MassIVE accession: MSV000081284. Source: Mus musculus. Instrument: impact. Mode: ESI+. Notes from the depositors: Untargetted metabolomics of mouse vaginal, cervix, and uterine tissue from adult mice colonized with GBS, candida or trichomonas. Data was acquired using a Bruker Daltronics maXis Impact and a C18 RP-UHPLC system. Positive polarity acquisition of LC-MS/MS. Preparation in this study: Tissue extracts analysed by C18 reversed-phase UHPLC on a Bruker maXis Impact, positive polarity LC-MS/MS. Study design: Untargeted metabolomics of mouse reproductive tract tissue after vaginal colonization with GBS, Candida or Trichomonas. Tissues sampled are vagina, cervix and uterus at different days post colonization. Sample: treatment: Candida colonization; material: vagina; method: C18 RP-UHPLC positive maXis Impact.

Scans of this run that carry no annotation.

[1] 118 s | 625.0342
peak 622.0294 I=100
peak 623.0325 I=18
peak 540.0065 I=10
peak 477.9890 I=4
peak 558.0174 I=4

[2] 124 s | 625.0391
peak 622.0291 I=100
peak 623.0319 I=17
peak 540.0057 I=10
peak 477.9888 I=4
peak 558.0164 I=3

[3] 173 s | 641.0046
peak 602.0236 I=100
peak 641.0002 I=10
peak 603.0235 I=10
peak 582.0231 I=7

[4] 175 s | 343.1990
peak 202.1081 I=100
peak 145.0492 I=57
peak 123.1174 I=17
peak 203.1113 I=14
peak 102.0926 I=9
peak 84.0816 I=7
peak 243.1488 I=7
peak 162.0757 I=6
peak 284.1854 I=6
peak 81.0724 I=5
peak 341.2385 I=5

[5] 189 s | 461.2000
peak 461.2006 I=100
peak 459.1847 I=53

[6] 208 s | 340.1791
peak 337.6740 I=100
peak 161.0658 I=32

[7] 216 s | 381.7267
peak 331.2139 I=100
peak 277.0962 I=67
peak 207.0559 I=64
peak 251.0800 I=64
peak 202.1068 I=63
peak 89.0605 I=60
peak 233.0716 I=55
peak 133.0843 I=55
peak 123.1174 I=53
peak 313.2033 I=50
peak 163.0303 I=41

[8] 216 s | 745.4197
peak 745.4199 I=100
peak 129.1020 I=5
peak 86.0957 I=4
peak 622.0240 I=3
peak 705.9726 I=2
peak 84.0834 I=2

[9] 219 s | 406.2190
peak 406.2187 I=100
peak 202.1075 I=14
peak 89.0602 I=13
peak 403.7070 I=12
peak 133.0887 I=11
peak 404.2140 I=11
peak 221.1078 I=10
peak 403.2202 I=9
peak 177.1116 I=7

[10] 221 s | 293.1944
peak 248.1180 I=100
peak 230.1064 I=99
peak 212.0960 I=40
peak 72.0819 I=37
peak 257.1175 I=18
peak 202.1259 I=17
peak 249.1199 I=14
peak 207.0915 I=12
peak 189.0786 I=10
peak 193.0739 I=10
peak 175.0651 I=9
peak 157.0527 I=8
peak 193.1233 I=7
peak 133.0185 I=5
peak 156.1401 I=5
peak 176.0603 I=5
peak 194.0871 I=4
peak 231.1106 I=4
peak 153.0628 I=4
peak 239.1069 I=3
peak 275.1322 I=3
peak 102.0894 I=3

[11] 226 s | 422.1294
peak 185.0984 I=100
peak 400.1335 I=62
peak 126.0247 I=51
peak 169.0677 I=41
peak 125.0185 I=39
peak 186.1056 I=38
peak 127.0327 I=32
peak 170.0745 I=30
peak 228.0793 I=29
peak 341.0929 I=19
peak 202.1085 I=14
peak 371.1307 I=13
peak 114.0269 I=12
peak 324.1057 I=12
peak 363.0846 I=11
peak 401.1359 I=10
peak 230.0939 I=9

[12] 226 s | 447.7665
peak 133.0861 I=100
peak 202.1086 I=52
peak 177.1081 I=50
peak 218.1013 I=48
peak 89.0600 I=43
peak 195.0891 I=39
peak 275.1804 I=36

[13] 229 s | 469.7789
peak 133.0849 I=100
peak 218.1013 I=55

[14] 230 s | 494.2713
peak 494.2720 I=100
peak 491.2628 I=16
peak 491.7682 I=8
peak 133.0868 I=7
peak 492.2668 I=4
peak 144.0773 I=4
peak 89.0620 I=3
peak 177.1128 I=3
peak 251.0823 I=2
peak 166.0907 I=2

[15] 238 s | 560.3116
peak 560.3104 I=100
peak 557.3044 I=10
peak 89.0606 I=8
peak 110.0721 I=7
peak 129.1043 I=5
peak 557.7875 I=5
peak 177.1095 I=4
peak 166.0894 I=4

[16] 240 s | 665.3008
peak 665.2985 I=100
peak 622.0292 I=25
peak 110.0722 I=6
peak 86.0982 I=5
peak 452.1910 I=4
peak 120.0815 I=3
peak 602.0184 I=3

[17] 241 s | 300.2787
peak 140.1440 I=100
peak 235.1663 I=78
peak 209.1507 I=54
peak 275.1972 I=25
peak 261.1835 I=24
peak 171.1273 I=16
peak 141.1467 I=14
peak 263.7328 I=14
peak 236.1653 I=9
peak 58.0663 I=9
peak 202.1019 I=7
peak 210.1527 I=5
peak 123.1181 I=5
peak 124.1107 I=4
peak 259.1747 I=4
peak 179.1036 I=4
peak 81.0698 I=4
peak 102.0911 I=4
peak 276.1993 I=4
peak 115.0401 I=4
peak 153.0887 I=3

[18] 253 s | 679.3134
peak 679.3130 I=100
peak 120.0810 I=11
peak 110.0722 I=6
peak 129.1024 I=6
peak 86.0977 I=6
peak 187.1477 I=5

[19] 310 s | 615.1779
peak 615.1791 I=100
peak 559.1447 I=9
peak 612.3592 I=8
peak 556.1664 I=8
peak 613.3639 I=7
peak 557.1617 I=6

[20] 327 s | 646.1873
peak 646.1862 I=100
peak 644.0178 I=26
peak 619.1644 I=14
peak 587.1772 I=11
peak 581.2442 I=9
peak 615.1669 I=8
peak 603.1732 I=8
peak 631.1540 I=7
peak 644.1871 I=7
peak 377.2219 I=7
peak 588.1522 I=6
peak 556.1623 I=5

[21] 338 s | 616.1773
peak 616.1776 I=100
peak 557.1642 I=31
peak 558.1666 I=12
peak 614.1813 I=7
peak 555.1685 I=2
peak 559.1699 I=2
peak 498.1511 I=1

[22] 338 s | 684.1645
peak 656.1700 I=100
peak 594.1700 I=44
peak 521.1386 I=44
peak 657.1715 I=38
peak 595.1724 I=20
peak 522.1425 I=16
peak 612.1798 I=10
peak 539.1481 I=9
peak 658.1702 I=7
peak 498.1529 I=7
peak 654.1723 I=6
peak 579.1439 I=6
peak 638.1592 I=6
peak 523.1449 I=5
peak 646.1464 I=4
peak 592.1841 I=4
peak 593.1653 I=4
peak 519.1420 I=3
peak 613.1791 I=3
peak 639.1702 I=3

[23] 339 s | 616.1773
peak 616.1778 I=100
peak 557.1638 I=34
peak 558.1663 I=13
peak 614.1818 I=7
peak 559.1689 I=2
peak 555.1682 I=2
peak 498.1503 I=1

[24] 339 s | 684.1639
peak 656.1696 I=100
peak 594.1697 I=49
peak 521.1411 I=47
peak 657.1715 I=43
peak 595.1735 I=19
peak 522.1418 I=17
peak 539.1505 I=12
peak 612.1791 I=11
peak 658.1802 I=11
peak 654.1765 I=10
peak 638.1541 I=7
peak 579.1497 I=7
peak 613.1815 I=6
peak 499.1546 I=5
peak 498.1492 I=5
peak 550.1785 I=4
peak 592.1777 I=4
peak 519.1450 I=4
peak 523.1431 I=4
peak 639.1642 I=4
peak 535.1519 I=4
peak 655.1813 I=3

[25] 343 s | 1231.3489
peak 615.1689 I=100
peak 1231.3486 I=56
peak 616.1731 I=48
peak 571.1785 I=20
peak 617.1778 I=14
peak 1229.3551 I=8
peak 613.1735 I=8
peak 572.1812 I=7
peak 614.1758 I=4
peak 498.1519 I=3

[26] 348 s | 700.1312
peak 672.1336 I=100
peak 690.1459 I=94
peak 673.1369 I=48
peak 691.1469 I=39
peak 663.1282 I=13
peak 674.1393 I=12
peak 692.1548 I=11
peak 654.1274 I=9
peak 664.1317 I=9
peak 690.0718 I=8
peak 662.6229 I=7
peak 670.1427 I=7
peak 688.1477 I=7
peak 631.1324 I=5
peak 671.1461 I=5
peak 676.1282 I=5
peak 632.1347 I=4
peak 632.1724 I=4
peak 675.1422 I=4
peak 604.1491 I=4
peak 646.1500 I=4
peak 616.1783 I=3

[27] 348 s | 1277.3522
peak 615.1695 I=100
peak 1231.3500 I=78
peak 1232.3518 I=58
peak 616.1733 I=53
peak 1233.3525 I=25
peak 571.1793 I=17
peak 617.1774 I=15
peak 1229.3507 I=9
peak 613.1736 I=8
peak 1230.3512 I=7
peak 1234.3604 I=7
peak 572.1813 I=5
peak 614.1827 I=3
peak 618.1829 I=3

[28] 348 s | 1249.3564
peak 616.1740 I=100
peak 615.1691 I=91
peak 1231.3500 I=83
peak 1232.3528 I=55
peak 1233.3611 I=32
peak 617.1785 I=29
peak 571.1775 I=21
peak 1229.3555 I=13
peak 155.0714 I=13
peak 1230.3545 I=11
peak 618.1846 I=8
peak 1249.3745 I=8
peak 614.1777 I=8
peak 1234.3517 I=6
peak 572.1821 I=6
peak 613.1806 I=5
peak 569.1799 I=4
peak 570.1613 I=3

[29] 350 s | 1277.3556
peak 615.1686 I=100
peak 1231.3492 I=69
peak 1232.3501 I=60
peak 616.1732 I=44
peak 1233.3549 I=23
peak 571.1795 I=17
peak 617.1779 I=10
peak 1229.3589 I=10
peak 1230.3584 I=8
peak 572.1807 I=6
peak 613.1740 I=6
peak 1234.3657 I=5
peak 614.1741 I=4
peak 498.1482 I=3

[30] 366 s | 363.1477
peak 353.1636 I=100
peak 335.1531 I=78
peak 336.1585 I=13
peak 354.1654 I=11
peak 317.1410 I=11
peak 255.2298 I=4
peak 309.1443 I=4
peak 281.1448 I=4
peak 297.0998 I=4

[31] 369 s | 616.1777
peak 616.1776 I=100
peak 557.1640 I=33
peak 558.1654 I=13
peak 614.1794 I=7
peak 555.1670 I=2
peak 559.1693 I=2
peak 572.1505 I=2
peak 540.0093 I=2
peak 498.1506 I=1

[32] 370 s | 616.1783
peak 616.1783 I=100
peak 557.1643 I=35
peak 558.1660 I=12
peak 614.1807 I=7
peak 559.1705 I=2
peak 555.1661 I=2
peak 498.1492 I=2
peak 540.0069 I=1
peak 572.1558 I=1

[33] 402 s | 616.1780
peak 616.1768 I=100
peak 557.1632 I=27
peak 558.1662 I=8
peak 614.1772 I=7
peak 540.0018 I=6
peak 555.1691 I=4
peak 559.1703 I=3
peak 477.9877 I=3
peak 558.0208 I=3
peak 393.9674 I=2
peak 475.9977 I=2
peak 413.9826 I=2
peak 184.0719 I=2
peak 557.0586 I=1
peak 556.1758 I=1
peak 415.9712 I=1
peak 455.9955 I=1
peak 614.3455 I=1
peak 331.9589 I=1

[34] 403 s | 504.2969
peak 283.2637 I=100
peak 504.2975 I=25
peak 284.2658 I=19
peak 102.0924 I=16
peak 184.0738 I=16
peak 104.1061 I=14
peak 283.2203 I=6
peak 380.3190 I=6
peak 124.9998 I=5
peak 365.3076 I=3
peak 285.2729 I=3

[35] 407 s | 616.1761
peak 616.1785 I=100
peak 557.1630 I=29
peak 558.1669 I=11
peak 540.0061 I=8
peak 614.1785 I=6
peak 477.9869 I=4
peak 558.0128 I=3
peak 555.1723 I=2
peak 433.2944 I=2
peak 283.2622 I=2
peak 614.3224 I=2
peak 572.1447 I=2
peak 475.9871 I=1
peak 498.1482 I=1
peak 556.1735 I=1
peak 559.1625 I=1
peak 413.9750 I=1

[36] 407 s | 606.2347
peak 283.2634 I=100
peak 482.2499 I=35
peak 606.2347 I=31
peak 284.2686 I=27
peak 204.0320 I=15
peak 340.3202 I=10
peak 483.2557 I=9
peak 184.0759 I=7
peak 283.2245 I=6
peak 142.9380 I=5

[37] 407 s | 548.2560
peak 230.0702 I=100
peak 184.0736 I=79
peak 212.0585 I=42
peak 292.0165 I=23
peak 104.1082 I=21
peak 150.1140 I=17
peak 283.2636 I=16
peak 231.0737 I=10
peak 132.1029 I=9
peak 213.0603 I=9
peak 185.0785 I=8
peak 86.0963 I=6
peak 530.3577 I=6
peak 284.2694 I=4
peak 475.2107 I=4
peak 468.3030 I=4
peak 232.0661 I=4
peak 125.0023 I=3
peak 105.0694 I=3

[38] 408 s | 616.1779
peak 616.1756 I=100
peak 557.1625 I=28
peak 614.1793 I=12
peak 558.1652 I=11
peak 540.0060 I=10
peak 558.0096 I=4
peak 455.9853 I=3
peak 475.9960 I=3
peak 477.9900 I=3
peak 433.2945 I=3
peak 555.1722 I=2
peak 352.9451 I=2
peak 393.9418 I=2
peak 498.1488 I=2
peak 559.1813 I=2
peak 340.3208 I=2
peak 415.9713 I=2
peak 457.9831 I=2
peak 557.2912 I=1
peak 556.1670 I=1

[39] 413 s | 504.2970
peak 283.2638 I=100
peak 504.2969 I=23
peak 284.2668 I=22
peak 102.0918 I=11
peak 380.3148 I=6

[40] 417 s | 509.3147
peak 509.3132 I=100
peak 507.3017 I=19
peak 283.2631 I=4

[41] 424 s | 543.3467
peak 487.2799 I=100
peak 104.1069 I=33
peak 341.3070 I=18
peak 146.9818 I=18
peak 488.2845 I=14
peak 86.0974 I=4

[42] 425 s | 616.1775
peak 616.1764 I=100
peak 557.1648 I=32
peak 558.1669 I=14
peak 540.0056 I=13
peak 297.2798 I=13
peak 487.2795 I=10
peak 614.1866 I=10
peak 475.9950 I=10
peak 104.1071 I=7
peak 558.0182 I=6
peak 477.9839 I=5
peak 496.2731 I=4
peak 546.3535 I=4
peak 555.1699 I=3
peak 146.9807 I=3
peak 415.9736 I=2
peak 341.3065 I=2
peak 354.3432 I=2
peak 518.3176 I=2
peak 351.9654 I=2
peak 290.9353 I=2
peak 557.0773 I=2

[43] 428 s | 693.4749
peak 693.4755 I=100
peak 184.0739 I=8
peak 549.4947 I=4

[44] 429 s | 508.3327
peak 309.2795 I=100
peak 310.2832 I=27
peak 508.3286 I=23
peak 425.3495 I=10
peak 184.0725 I=8
peak 133.0849 I=6
peak 448.2408 I=6

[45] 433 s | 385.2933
peak 385.2932 I=100
peak 283.2666 I=13

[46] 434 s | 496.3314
peak 283.2638 I=100
peak 284.2674 I=18
peak 297.2782 I=14
peak 496.3300 I=7
peak 258.1023 I=3

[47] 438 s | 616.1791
peak 616.1752 I=100
peak 557.1630 I=35
peak 540.0046 I=15
peak 614.1825 I=12
peak 558.0146 I=9
peak 558.1637 I=8
peak 455.9830 I=6
peak 477.9887 I=6
peak 475.9909 I=5
peak 415.9691 I=4
peak 555.1602 I=3
peak 158.9641 I=3
peak 184.0754 I=3
peak 393.9693 I=3

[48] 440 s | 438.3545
peak 438.3546 I=100
peak 132.1017 I=68

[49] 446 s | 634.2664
peak 311.2946 I=100
peak 634.2662 I=50
peak 510.2836 I=44
peak 312.2986 I=26
peak 204.0305 I=18
peak 368.3511 I=17
peak 511.2909 I=12
peak 142.9388 I=8
peak 369.3544 I=4
peak 512.2809 I=4

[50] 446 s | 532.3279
peak 311.2952 I=100
peak 532.3281 I=32
peak 312.2979 I=18
peak 102.0916 I=11
peak 408.3447 I=7
peak 331.2114 I=4
peak 313.2996 I=4

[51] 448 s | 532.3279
peak 311.2949 I=100
peak 532.3275 I=31
peak 312.2994 I=19
peak 102.0920 I=12
peak 408.3470 I=9
peak 331.2157 I=4
peak 313.3021 I=3

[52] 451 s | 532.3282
peak 311.2950 I=100
peak 532.3278 I=33
peak 312.2986 I=24
peak 102.0911 I=11
peak 408.3453 I=7

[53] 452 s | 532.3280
peak 311.2954 I=100
peak 532.3285 I=30
peak 312.2980 I=26
peak 102.0915 I=12
peak 408.3433 I=6

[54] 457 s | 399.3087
peak 399.3094 I=100
peak 311.2971 I=13
peak 175.0146 I=7
peak 231.0766 I=3
peak 312.2931 I=2
peak 133.9719 I=1
peak 117.9606 I=1
peak 115.9643 I=1

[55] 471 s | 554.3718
peak 554.3730 I=100
peak 184.0720 I=3
peak 551.3566 I=2

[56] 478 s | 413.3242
peak 413.3239 I=100
peak 311.2950 I=17
peak 312.3015 I=3

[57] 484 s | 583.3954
peak 583.3934 I=100
peak 558.0253 I=2
peak 447.2984 I=2
peak 184.0750 I=2

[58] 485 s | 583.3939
peak 583.3943 I=100
peak 519.2604 I=2
peak 447.2913 I=1

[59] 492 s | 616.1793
peak 616.1768 I=100
peak 540.0074 I=32
peak 557.1632 I=25
peak 475.9899 I=18
peak 477.9946 I=15
peak 614.1851 I=14
peak 612.9170 I=12
peak 558.0194 I=10
peak 415.9720 I=10
peak 455.9880 I=9
peak 145.1005 I=9
peak 558.1869 I=9
peak 230.1515 I=8
peak 613.4096 I=8
peak 184.0717 I=7
peak 558.1504 I=7
peak 393.9706 I=7
peak 612.8734 I=7
peak 613.3799 I=7
peak 216.9249 I=7
peak 159.1130 I=6

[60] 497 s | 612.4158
peak 612.4158 I=100
peak 557.1682 I=4
peak 283.2682 I=2
peak 425.3968 I=2
peak 483.2319 I=2
peak 184.0711 I=2
